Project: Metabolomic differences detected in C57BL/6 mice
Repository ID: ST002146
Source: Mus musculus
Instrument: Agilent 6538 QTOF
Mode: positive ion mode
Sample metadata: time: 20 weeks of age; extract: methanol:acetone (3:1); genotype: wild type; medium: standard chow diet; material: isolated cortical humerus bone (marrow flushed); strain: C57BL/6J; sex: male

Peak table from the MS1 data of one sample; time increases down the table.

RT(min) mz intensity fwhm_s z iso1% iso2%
7.93 220.854 2.7e3 12 - - -
7.93 140.066 1.3e3 12 - - -
7.95 158.946 1.8e3 31 - - -
7.95 150.933 1.6e3 68 - - -
7.98 238.997 4.9e3 26 - - -
8.00 116.947 2.1e3 15 - - -
8.00 334.841 1.4e3 40 - - -
8.02 147.087 5.8e3 176 - - -
8.02 220.860 2.7e3 29 - - -
8.02 186.898 1.3e3 68 - - -
8.05 166.128 3.7e3 64 - - -
8.05 198.125 1.6e3 18 - - -
8.05 744.393 1.4e3 11 - - -
8.07 498.938 9.8e3 11 3 49 -
8.07 736.406 7.2e3 7 2 58 -
8.07 733.926 3.3e3 10 - - -
8.07 496.951 3.1e3 12 3 93 -
8.07 504.258 2.4e3 8 - - -
8.09 231.905 4.3e3 174 - - -
8.11 141.953 6.1e3 155 - - -
8.11 120.968 5.5e3 10 - - -
8.11 646.326 2.0e3 8 - - -
8.11 215.119 1.3e3 11 - - -
8.14 212.140 3.0e3 69 - - -
8.14 665.296 2.5e3 10 2 71 -
8.14 172.856 2.2e3 11 - - -
8.14 106.062 1.4e3 16 - - -
8.16 161.106 1.5e3 16 - - -
8.16 133.072 1.3e3 22 - - -
8.18 198.121 1.9e3 14 - - -
8.20 110.941 4.7e3 192 - - -
8.20 532.170 3.3e3 12 1 36 -
8.23 217.103 5.0e3 19 - - -
8.23 413.261 1.4e3 84 - - -
8.23 766.906 1.3e3 7 - - -
8.23 228.891 1.3e3 38 - - -
8.25 758.416 5.6e3 8 2 74 -
8.25 511.956 3.6e3 7 - - -
8.25 116.951 2.4e3 5 - - -
8.25 755.937 1.7e3 7 2 103 -
8.29 150.929 1.5e3 11 - - -
8.29 512.286 1.4e3 8 - - -
8.32 120.964 5.9e3 49 - - -
8.32 226.948 1.6e3 30 - - -
8.34 112.050 2.8e3 11 - - -
8.34 159.965 1.9e3 87 - - -
8.34 121.964 1.7e3 48 - - -
8.34 574.124 1.4e3 25 - - -
8.36 139.104 2.9e3 26 - - -
8.36 256.902 1.8e3 41 - - -
8.36 107.070 1.7e3 12 - - -
8.36 292.875 1.3e3 7 - - -
8.39 151.117 1.4e3 14 - - -
8.39 272.873 1.4e3 138 - - -
8.41 115.975 6.8e3 114 - - -
8.41 246.857 2.7e3 112 - - -
8.41 533.278 2.7e3 11 - - -
8.43 526.298 6.9e3 5 3 73 -
8.43 780.430 4.0e3 7 2 94 -
8.43 160.982 3.7e3 123 - - -
8.43 112.046 3.1e3 12 - - -
8.43 150.933 1.3e3 11 - - -
8.43 139.984 1.2e3 29 - - -
8.45 161.977 1.4e3 23 - - -
8.48 161.981 1.9e3 10 - - -
8.50 151.126 1.2e3 7 - - -
8.52 158.946 1.8e3 12 - - -
8.54 158.959 1.8e3 35 - - -
8.54 178.889 1.7e3 16 - - -
8.54 200.034 1.4e3 16 - - -
8.54 285.271 1.4e3 18 - - -
8.57 201.883 2.6e3 37 - - -
8.57 245.095 1.9e3 34 - - -
8.57 133.072 1.5e3 45 - - -
8.57 144.923 1.4e3 14 - - -
8.59 540.975 5.1e3 8 3 89 -
8.59 547.954 3.0e3 8 3 117 -
8.59 802.443 2.4e3 5 - - -
8.61 217.097 3.9e3 38 - - -
8.61 198.121 2.4e3 38 - - -
8.61 178.103 1.7e3 44 - - -
8.61 548.614 1.5e3 8 - - -
8.68 204.889 3.8e3 12 - - -
8.68 163.966 1.3e3 19 - - -
8.70 214.136 2.6e3 163 - - -
8.70 172.861 2.2e3 65 - - -
8.73 108.957 6.6e3 133 - - -
8.73 161.977 1.9e3 16 - - -
8.73 349.176 1.3e3 27 - - -
8.73 282.902 1.3e3 23 - - -
8.75 244.072 2.3e3 22 - - -
8.75 824.962 1.7e3 10 - - -
8.75 132.899 1.6e3 31 - - -
8.77 555.650 5.5e3 7 3 83 -
8.77 553.995 1.4e3 7 - - -
8.79 120.964 6.3e3 44 - - -
8.79 562.624 1.8e3 12 - - -
8.79 215.119 1.5e3 27 - - -
8.82 305.148 2.6e3 10 - - -
8.82 413.261 1.4e3 84 - - -
8.86 123.962 5.4e3 29 - - -
8.89 254.860 1.4e3 20 - - -
8.89 103.053 1.3e3 37 - - -
8.91 213.886 2.1e3 41 - - -
8.93 570.322 5.0e3 8 3 81 -
8.93 577.303 3.0e3 8 - - -
8.93 161.101 1.9e3 37 - - -
8.93 846.468 1.5e3 10 - - -
8.95 241.877 1.7e3 33 - - -
8.95 121.964 1.4e3 40 - - -
8.98 116.947 2.0e3 20 - - -
8.98 220.854 2.0e3 12 - - -
8.98 157.895 1.5e3 14 - - -
9.02 236.851 1.4e3 72 - - -
9.04 139.100 2.4e3 15 - - -
9.04 157.891 1.3e3 20 - - -
9.09 586.649 9.6e3 8 3 94 -
9.09 584.999 5.1e3 7 3 70 -
9.09 194.932 1.6e3 97 - - -
9.09 168.887 1.4e3 18 - - -
9.11 112.954 8.6e3 198 - - -
9.11 104.951 1.6e3 11 - - -
9.16 186.100 1.8e3 30 - - -
9.16 167.152 1.5e3 30 - - -
9.18 217.103 3.3e3 29 - - -
9.18 139.104 2.5e3 16 - - -
9.18 197.886 1.8e3 12 - - -
9.20 213.881 1.6e3 7 - - -
9.20 104.954 1.5e3 16 - - -
9.23 115.975 5.4e3 30 - - -
9.23 111.943 4.5e3 16 - - -
9.23 128.960 3.4e3 25 - - -
9.25 118.919 1.0e4 346 - - -
9.25 184.070 7.4e3 8 - - -
9.25 221.015 5.7e3 10 - - -
9.25 111.510 4.8e3 10 - - -
9.25 135.919 3.8e3 10 - - -
9.25 599.676 3.7e3 8 3 98 -
9.25 342.058 2.5e3 11 - - -
9.25 281.092 2.3e3 10 - - -
9.25 134.891 2.2e3 56 - - -
9.25 296.062 1.4e3 10 - - -
9.25 117.957 1.4e3 25 - - -
9.25 359.045 1.4e3 5 - - -
9.27 601.329 7.4e3 8 3 96 -
9.27 262.918 1.7e3 98 - - -
9.29 220.860 1.7e3 26 - - -
9.29 285.276 1.4e3 19 - - -
9.32 143.991 4.2e3 27 - - -
9.34 193.923 1.8e3 10 - - -
9.36 141.957 4.2e3 12 - - -
9.38 213.886 1.6e3 15 - - -
9.38 215.119 1.5e3 15 - - -
9.38 186.105 1.4e3 19 - - -
9.41 616.001 5.5e3 10 3 109 -
9.41 615.018 1.4e3 7 - - -
9.41 198.121 1.3e3 20 - - -
9.43 614.354 2.4e3 8 - - -
9.50 178.884 1.3e3 52 - - -
9.52 161.106 1.7e3 14 - - -
9.52 172.861 1.5e3 14 - - -
9.54 111.940 4.7e3 22 - - -
9.57 630.675 4.5e3 7 3 79 -
9.57 197.886 1.7e3 12 - - -
9.59 629.025 2.3e3 8 - - -
9.59 245.127 1.3e3 16 - - -
9.61 141.953 4.9e3 14 - - -
9.61 305.154 2.5e3 45 - - -
9.61 175.915 2.0e3 33 - - -
9.61 213.881 1.8e3 23 - - -
9.63 159.965 1.8e3 16 - - -
9.66 107.965 5.2e3 38 - - -
9.66 285.271 1.5e3 11 - - -
9.68 200.852 2.1e3 56 - - -
9.68 132.899 1.5e3 99 - - -
9.70 645.354 3.2e3 8 3 95 -
9.70 288.918 1.9e3 52 - - -
9.73 115.956 4.2e3 14 - - -
9.73 490.013 2.2e3 8 - - -
9.73 644.038 1.8e3 5 - - -
9.73 158.959 1.6e3 10 - - -
9.75 126.957 4.5e3 7 - - -
9.75 489.759 2.9e3 8 - - -
9.75 305.148 1.7e3 10 - - -
9.75 186.105 1.4e3 14 - - -
9.86 152.901 1.8e3 48 - - -
9.86 226.152 1.7e3 15 - - -
9.88 660.362 2.5e3 8 - - -
9.88 139.104 2.2e3 33 - - -
9.88 172.861 2.1e3 18 - - -
9.88 185.095 1.5e3 46 - - -
9.91 217.103 3.7e3 26 - - -
9.91 658.380 1.4e3 8 3 123 -
9.91 272.873 1.3e3 33 - - -
9.93 217.097 4.1e3 12 - - -
9.95 143.995 3.7e3 61 - - -
9.95 116.947 1.5e3 20 - - -
9.97 112.046 1.5e3 16 - - -
10.00 111.940 3.7e3 37 - - -
10.02 511.775 3.1e3 7 - - -
